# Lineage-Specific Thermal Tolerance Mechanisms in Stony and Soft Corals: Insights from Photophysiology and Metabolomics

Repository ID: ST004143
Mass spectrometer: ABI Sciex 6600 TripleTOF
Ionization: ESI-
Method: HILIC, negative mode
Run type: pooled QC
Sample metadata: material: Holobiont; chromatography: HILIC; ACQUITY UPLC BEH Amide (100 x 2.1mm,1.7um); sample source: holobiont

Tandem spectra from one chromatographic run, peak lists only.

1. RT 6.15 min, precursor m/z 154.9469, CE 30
very strong | 59.0141
medium | 76.9721
weak | 136.9377

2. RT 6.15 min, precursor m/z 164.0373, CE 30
very strong | 62.9910 120.0405

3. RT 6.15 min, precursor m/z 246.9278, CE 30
very strong | 59.0147
strong | 206.9366
medium | 100.9709 166.9433
weak | 150.9663

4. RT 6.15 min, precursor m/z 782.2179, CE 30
very strong | 782.2196
medium | 61.9906 719.2432
weak | 722.2418 722.3040

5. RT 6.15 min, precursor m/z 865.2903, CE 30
very strong | 719.2306
weak | 145.0584 455.1572

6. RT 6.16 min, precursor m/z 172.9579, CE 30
very strong | 136.9379
medium | 76.9742 154.9481
weak | 76.9692

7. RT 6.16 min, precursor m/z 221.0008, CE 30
very strong | 59.0147

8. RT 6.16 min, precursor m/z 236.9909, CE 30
very strong | 158.9587
strong | 116.9273 158.9722
medium | 59.0146 100.9330

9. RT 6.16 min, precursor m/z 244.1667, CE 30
very strong | 68.0499

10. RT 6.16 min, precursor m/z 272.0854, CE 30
very strong | 145.0621
strong | 104.0336 127.0560 128.0408
medium | 109.0418

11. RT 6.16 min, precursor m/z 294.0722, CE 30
very strong | 97.0268 236.0258
strong | 109.0260
medium | 112.0397 294.0754

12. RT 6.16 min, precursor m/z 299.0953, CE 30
very strong | 114.0285 145.0596
strong | 59.0129 113.0394 173.0123 180.1114
medium | 131.0447

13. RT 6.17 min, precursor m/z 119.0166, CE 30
very strong | 59.0144

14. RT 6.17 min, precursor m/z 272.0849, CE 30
very strong | 145.0645
strong | 74.0250 189.9381

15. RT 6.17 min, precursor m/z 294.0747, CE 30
very strong | 236.0240 294.0782
strong | 136.9887 251.0551
medium | 65.9993 80.9634 97.0257 109.0253

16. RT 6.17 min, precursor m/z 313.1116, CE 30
very strong | 145.0625
strong | 167.0468
medium | 91.0201 109.0442 127.0515 128.0356 162.9589 188.9378 207.0340 228.9112
weak | 128.0433 188.9540 272.9185

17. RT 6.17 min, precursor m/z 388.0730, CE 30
very strong | 195.0719
medium | 241.0762

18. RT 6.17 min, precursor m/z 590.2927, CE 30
very strong | 560.2863
strong | 590.2928

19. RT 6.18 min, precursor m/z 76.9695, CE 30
very strong | 59.9706
strong | 76.9714

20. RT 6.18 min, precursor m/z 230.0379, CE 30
very strong | 61.9889
medium | 127.0511 128.0305
weak | 109.0412 127.0414 145.0562

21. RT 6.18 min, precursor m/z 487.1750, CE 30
very strong | 145.0630
medium | 89.0236 109.0367 113.0185 127.0518 161.0451
weak | 119.0394

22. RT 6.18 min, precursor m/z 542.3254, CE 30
very strong | 376.9185 498.2898

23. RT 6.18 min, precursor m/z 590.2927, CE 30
very strong | 560.2823
medium | 573.2741

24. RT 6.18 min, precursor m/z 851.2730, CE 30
very strong | 719.2184
medium | 719.2469

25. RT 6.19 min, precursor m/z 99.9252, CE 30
very strong | 60.0149

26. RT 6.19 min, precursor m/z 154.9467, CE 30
very strong | 59.0141
weak | 76.9715 136.9306

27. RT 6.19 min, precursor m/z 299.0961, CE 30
very strong | 113.0365 131.0452 145.0603
strong | 59.0135 127.0505 156.9849
medium | 41.9981 217.0053
weak | 72.0100

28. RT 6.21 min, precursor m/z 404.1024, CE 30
very strong | 61.9890

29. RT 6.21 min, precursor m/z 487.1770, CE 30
very strong | 145.0619
medium | 161.0450 221.0670
weak | 71.0144 73.0271 89.0250 101.0240 113.0248 127.0535 128.0368 143.0357 179.0528 443.2858

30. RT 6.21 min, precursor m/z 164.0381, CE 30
very strong | 47.9668

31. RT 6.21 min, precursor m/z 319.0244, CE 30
very strong | 127.0471 145.0614
medium | 109.0389 128.0368

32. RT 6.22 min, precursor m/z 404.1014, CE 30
very strong | 61.9888
medium | 59.0173
weak | 145.0993

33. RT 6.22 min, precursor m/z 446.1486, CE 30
very strong | 104.0346 161.0397 179.0602 221.0630

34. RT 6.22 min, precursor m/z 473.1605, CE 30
very strong | 131.0446
medium | 114.0188 161.0415
weak | 59.0135 95.0234 113.0357 221.0644

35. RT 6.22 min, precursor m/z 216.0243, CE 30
very strong | 61.9887
medium | 74.0244 113.0375

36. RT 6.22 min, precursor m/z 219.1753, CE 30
very strong | 219.1742
medium | 114.9745 131.0065

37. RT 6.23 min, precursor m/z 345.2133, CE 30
very strong | 257.1912
strong | 145.1021 167.1206

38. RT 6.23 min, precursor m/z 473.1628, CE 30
very strong | 131.0456
medium | 113.0327
weak | 70.0309 101.0218 143.0317 161.0406 161.0504 179.0489 221.0696

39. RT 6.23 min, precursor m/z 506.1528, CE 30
very strong | 164.0371
strong | 161.0469
medium | 143.0376

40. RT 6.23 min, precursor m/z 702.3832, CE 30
very strong | 702.3734
strong | 658.3585
